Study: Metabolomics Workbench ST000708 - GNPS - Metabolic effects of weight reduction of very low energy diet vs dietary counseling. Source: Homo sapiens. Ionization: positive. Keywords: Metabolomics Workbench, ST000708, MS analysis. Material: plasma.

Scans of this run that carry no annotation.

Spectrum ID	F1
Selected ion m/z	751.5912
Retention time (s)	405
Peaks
119.0858: I = 2
121.1008: I = 2
133.1013: I = 2
171.1164: I = 2
203.1793: I = 5
204.1823: I = 3
269.2258: I = 4
270.2301: I = 3
292.3009: I = 5
293.3034: I = 4
305.2834: I = 2
306.2871: I = 2
330.2810: I = 2
361.2746: I = 89
362.2780: I = 100
364.2619: I = 6
365.2646: I = 4
387.2911: I = 11
388.2933: I = 15
390.2776: I = 71
391.2815: I = 64
464.3138: I = 3
465.3185: I = 3
484.2830: I = 8
485.2841: I = 12
609.5255: I = 6
610.5287: I = 79
733.5340: I = 12
749.1533: I = 4

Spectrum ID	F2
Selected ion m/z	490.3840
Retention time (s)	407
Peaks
83.0873: I = 11
100.1135: I = 58
126.0972: I = 2
149.0201: I = 3
407.2402: I = 1
430.3904: I = 6
490.3889: I = 100

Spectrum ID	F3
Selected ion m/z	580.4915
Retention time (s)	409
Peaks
57.0750: I = 2
95.0877: I = 1
123.1176: I = 1
149.0943: I = 4
149.1139: I = 2
184.1223: I = 1
187.1088: I = 2
187.1486: I = 3
191.1048: I = 3
191.1175: I = 1
201.1590: I = 3
201.1667: I = 3
215.1443: I = 2
219.0981: I = 5
229.1576: I = 9
231.1688: I = 5
233.1109: I = 1
247.1685: I = 12
249.1842: I = 3
253.2512: I = 2
257.1535: I = 9
275.1614: I = 34
283.2270: I = 1
293.1746: I = 19
293.2090: I = 1
311.1852: I = 3
517.4663: I = 44
517.5146: I = 1
563.4659: I = 100
580.4995: I = 76

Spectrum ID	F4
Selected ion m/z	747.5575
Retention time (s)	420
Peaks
184.0738: I = 96
185.0763: I = 15
604.5386: I = 22
605.5454: I = 17
606.5436: I = 100

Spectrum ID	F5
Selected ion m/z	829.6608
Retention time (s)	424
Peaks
184.0723: I = 11
185.0743: I = 1
769.6075: I = 4
770.6055: I = 6
771.6113: I = 100
784.5970: I = 1
829.6685: I = 22

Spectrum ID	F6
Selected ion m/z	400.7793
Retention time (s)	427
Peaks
163.0159: I = 4
309.1980: I = 37
309.2118: I = 100
400.7758: I = 24

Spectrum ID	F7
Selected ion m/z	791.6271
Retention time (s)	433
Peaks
184.0727: I = 12
185.0754: I = 3
186.0778: I = 4
606.5476: I = 1
788.6132: I = 2
791.6254: I = 100

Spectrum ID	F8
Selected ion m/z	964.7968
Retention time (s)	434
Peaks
413.2658: I = 24
574.5117: I = 100
574.5447: I = 10
964.8003: I = 32

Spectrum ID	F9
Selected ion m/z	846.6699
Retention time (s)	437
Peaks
184.0728: I = 15
661.6204: I = 2
705.5854: I = 3
787.5611: I = 1
788.6188: I = 100

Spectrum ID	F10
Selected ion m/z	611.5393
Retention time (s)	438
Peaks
109.1013: I = 1
111.1311: I = 2
285.2234: I = 3
307.2976: I = 11
611.5424: I = 100

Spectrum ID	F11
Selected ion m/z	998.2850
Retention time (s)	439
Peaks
223.0632: I = 2
267.0003: I = 4
281.0522: I = 7
297.0856: I = 1
341.0148: I = 3
341.0438: I = 1
355.0691: I = 15
355.0835: I = 3
355.1113: I = 1
371.1007: I = 25
415.0576: I = 2
429.0715: I = 6
429.0980: I = 11
445.1222: I = 17
445.1631: I = 1
503.1061: I = 10
503.1332: I = 2
519.1316: I = 5
741.1743: I = 3
741.2047: I = 4
963.2299: I = 5
963.2565: I = 4
998.2880: I = 100

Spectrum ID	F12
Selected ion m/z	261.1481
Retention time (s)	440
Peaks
84.9758: I = 13
98.9759: I = 100
99.9772: I = 17
99.9877: I = 7
140.0025: I = 85
140.9607: I = 31
141.0009: I = 8
141.0076: I = 24
141.0406: I = 26
158.9922: I = 19
159.0305: I = 39
159.9998: I = 20
160.0066: I = 13
220.0983: I = 5

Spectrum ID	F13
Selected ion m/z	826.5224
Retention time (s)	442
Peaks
161.9646: I = 2
184.0716: I = 10
319.1882: I = 2
319.2070: I = 1
443.2096: I = 2
486.2729: I = 1
627.5266: I = 4
685.5464: I = 1
685.5723: I = 1
703.5696: I = 2
723.4531: I = 5
739.4393: I = 3
766.5018: I = 100
768.5677: I = 2
768.6083: I = 3
783.5309: I = 4
790.5009: I = 3
790.5323: I = 3
823.9326: I = 1

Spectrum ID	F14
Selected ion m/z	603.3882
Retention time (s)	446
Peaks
88.1128: I = 100
89.1149: I = 45
212.1223: I = 39

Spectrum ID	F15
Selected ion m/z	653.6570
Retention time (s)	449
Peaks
88.1131: I = 32
264.2687: I = 5
282.2784: I = 1
530.5372: I = 2
548.5393: I = 16
566.5461: I = 6
653.6548: I = 100

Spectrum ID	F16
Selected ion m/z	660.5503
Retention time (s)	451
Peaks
100.1138: I = 2
131.0882: I = 2
149.1373: I = 2
173.1307: I = 2
175.1483: I = 2
189.1678: I = 1
201.1698: I = 3
217.1966: I = 2
241.1928: I = 2
269.2226: I = 2
287.2275: I = 3
289.2696: I = 2
289.2888: I = 2
297.2571: I = 3
311.2504: I = 6
313.2738: I = 8
335.2395: I = 2
337.2750: I = 23
339.2740: I = 1
339.2886: I = 9
339.3013: I = 3
361.2697: I = 10
363.2853: I = 12
363.3028: I = 5
363.3236: I = 3
365.3170: I = 2
387.2789: I = 2
389.3044: I = 10
409.2778: I = 2
441.4068: I = 2
499.3616: I = 1
533.4254: I = 3
545.4494: I = 1
625.5172: I = 38
643.5322: I = 56
660.5555: I = 100

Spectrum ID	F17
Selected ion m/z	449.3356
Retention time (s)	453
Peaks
59.0628: I = 58
301.2044: I = 1
350.3355: I = 2
350.3537: I = 2
389.1270: I = 1
419.3130: I = 4
449.3417: I = 100

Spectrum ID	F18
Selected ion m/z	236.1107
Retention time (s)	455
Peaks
57.0336: I = 2
57.0724: I = 2
98.9737: I = 3
113.0545: I = 2
113.0640: I = 7
117.0522: I = 5
134.0694: I = 6
158.0085: I = 8
159.0644: I = 100
194.0933: I = 9
219.0841: I = 15
219.1149: I = 7
219.1791: I = 7
236.1122: I = 81

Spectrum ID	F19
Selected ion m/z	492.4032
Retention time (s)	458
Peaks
88.1141: I = 2
100.1107: I = 8
102.1286: I = 100
149.0225: I = 6
251.0413: I = 7
251.0547: I = 3
307.1005: I = 7
363.1696: I = 33
391.2910: I = 7
419.2170: I = 3
419.2362: I = 11
475.3007: I = 42
475.3216: I = 4
492.4013: I = 65

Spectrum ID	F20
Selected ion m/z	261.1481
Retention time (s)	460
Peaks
83.0067: I = 10
98.9750: I = 100
99.9796: I = 36
99.9907: I = 11
140.0013: I = 18
140.9952: I = 9
141.0012: I = 17
141.0128: I = 44
141.0415: I = 43
159.0287: I = 30
160.0074: I = 19
160.0372: I = 7
175.0747: I = 5
201.0549: I = 11
205.1057: I = 21

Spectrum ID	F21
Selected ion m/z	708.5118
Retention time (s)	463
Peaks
88.1132: I = 2
439.2052: I = 3
495.2628: I = 12
551.3257: I = 15
607.3936: I = 13
607.4166: I = 7
663.4531: I = 46
708.5087: I = 100

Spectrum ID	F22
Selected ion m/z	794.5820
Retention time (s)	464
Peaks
132.1380: I = 100
184.0685: I = 10
389.2986: I = 25
389.3172: I = 12
406.2997: I = 8
417.3512: I = 13
653.5399: I = 8
653.5758: I = 11
653.5864: I = 24
699.2594: I = 17
735.6019: I = 40
751.5816: I = 35

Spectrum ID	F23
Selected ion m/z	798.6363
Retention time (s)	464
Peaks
113.1357: I = 2
149.0225: I = 7
149.0399: I = 1
167.0350: I = 2
184.0729: I = 10
261.1406: I = 1
279.1625: I = 4
391.2854: I = 20
407.3103: I = 1
408.3100: I = 1
502.3408: I = 1
657.5829: I = 15
738.4442: I = 1
738.4662: I = 1
765.5762: I = 1
780.6726: I = 1
781.5472: I = 1
798.6364: I = 100

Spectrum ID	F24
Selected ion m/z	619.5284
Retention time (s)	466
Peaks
289.2524: I = 4
313.2687: I = 6
313.2843: I = 4
338.2781: I = 2
339.2828: I = 5
363.2847: I = 3
363.3001: I = 3
503.4585: I = 1
527.4937: I = 5
527.5051: I = 8
537.4172: I = 6
545.4833: I = 3
601.5217: I = 79
619.5223: I = 100

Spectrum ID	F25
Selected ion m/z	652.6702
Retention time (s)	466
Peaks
88.1114: I = 30
565.5758: I = 7
616.1847: I = 4
652.6736: I = 100

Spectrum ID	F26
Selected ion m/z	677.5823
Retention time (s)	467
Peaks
59.0642: I = 17
579.5000: I = 5
579.5194: I = 19
579.5430: I = 27
617.1733: I = 51
677.5763: I = 100

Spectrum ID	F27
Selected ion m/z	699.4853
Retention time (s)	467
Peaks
120.9680: I = 1
579.5298: I = 18
601.4780: I = 2
601.4998: I = 3
601.5209: I = 20
601.5526: I = 5
639.1713: I = 8
641.5184: I = 2
699.4893: I = 100

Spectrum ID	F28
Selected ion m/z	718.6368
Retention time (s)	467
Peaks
55.0568: I = 1
100.1110: I = 24
184.0759: I = 8
313.2728: I = 5
320.2004: I = 2
327.2882: I = 8
378.2607: I = 2
386.0025: I = 1
392.2851: I = 5
406.2988: I = 6
545.4651: I = 1
603.5358: I = 52
658.4570: I = 5
658.4910: I = 2
701.4988: I = 2
718.6263: I = 100

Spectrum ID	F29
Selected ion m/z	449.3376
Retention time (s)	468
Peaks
59.0636: I = 44
59.0899: I = 2
241.0622: I = 1
261.1266: I = 1
348.1924: I = 2
366.1859: I = 6
449.3401: I = 100

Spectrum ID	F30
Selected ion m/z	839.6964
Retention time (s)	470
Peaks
146.9801: I = 1
184.0738: I = 15
449.3445: I = 1
449.3594: I = 1
653.5361: I = 1
654.5482: I = 7
654.5705: I = 2
656.6290: I = 11
762.4889: I = 1
774.5204: I = 3
777.0816: I = 1
780.5912: I = 4
780.6080: I = 7
821.6614: I = 1
837.0174: I = 4
839.6886: I = 100
